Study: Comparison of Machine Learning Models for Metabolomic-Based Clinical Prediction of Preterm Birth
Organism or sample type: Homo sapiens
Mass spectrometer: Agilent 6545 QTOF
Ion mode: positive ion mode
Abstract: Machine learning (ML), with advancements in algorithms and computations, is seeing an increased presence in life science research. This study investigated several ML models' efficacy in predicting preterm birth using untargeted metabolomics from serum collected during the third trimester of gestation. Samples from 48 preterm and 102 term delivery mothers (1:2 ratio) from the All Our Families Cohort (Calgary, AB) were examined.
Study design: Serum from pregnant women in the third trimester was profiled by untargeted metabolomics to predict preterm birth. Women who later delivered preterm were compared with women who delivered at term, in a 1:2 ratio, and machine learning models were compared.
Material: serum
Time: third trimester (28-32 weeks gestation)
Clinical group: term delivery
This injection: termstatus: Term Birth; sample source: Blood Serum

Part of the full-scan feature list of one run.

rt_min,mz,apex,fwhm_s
4.43,111.116,6.4e2,3
4.43,252.066,6.3e2,3
4.44,506.277,1.2e3,14
4.44,749.381,2.7e3,3
4.44,666.380,7.0e2,23
4.45,746.419,1.2e3,5
4.45,663.381,1.1e3,11
4.45,171.099,1.1e3,4
4.46,258.131,1.1e3,11
4.46,253.152,6.4e2,3
4.46,475.289,1.5e3,13
4.46,209.115,1.2e3,5
4.46,476.299,7.5e2,3
4.47,257.098,3.4e3,5
4.47,989.565,3.2e3,13
4.47,251.088,7.2e2,5
4.47,285.130,1.7e3,4
4.47,254.174,1.1e3,4
4.47,217.105,7.7e2,7
4.48,207.098,2.1e3,9
4.48,494.274,7.1e2,12
4.49,240.180,4.1e3,3
4.49,223.153,1.9e3,3
4.49,875.504,1.7e3,18
4.49,565.189,1.4e3,4
4.49,671.380,7.5e2,42
4.49,185.128,4.3e3,3
4.49,407.223,1.6e3,4
4.49,511.287,1.2e3,16
4.49,546.215,8.3e2,3
4.49,483.286,8.3e2,8
4.49,363.197,7.0e2,3
4.50,241.104,3.2e3,5
4.50,175.075,1.3e3,3
4.50,505.273,6.6e2,21
4.50,848.487,1.8e3,22
4.50,892.512,1.6e3,16
4.50,120.080,1.4e3,4
4.50,561.810,1.4e3,11
4.50,344.193,1.2e3,4
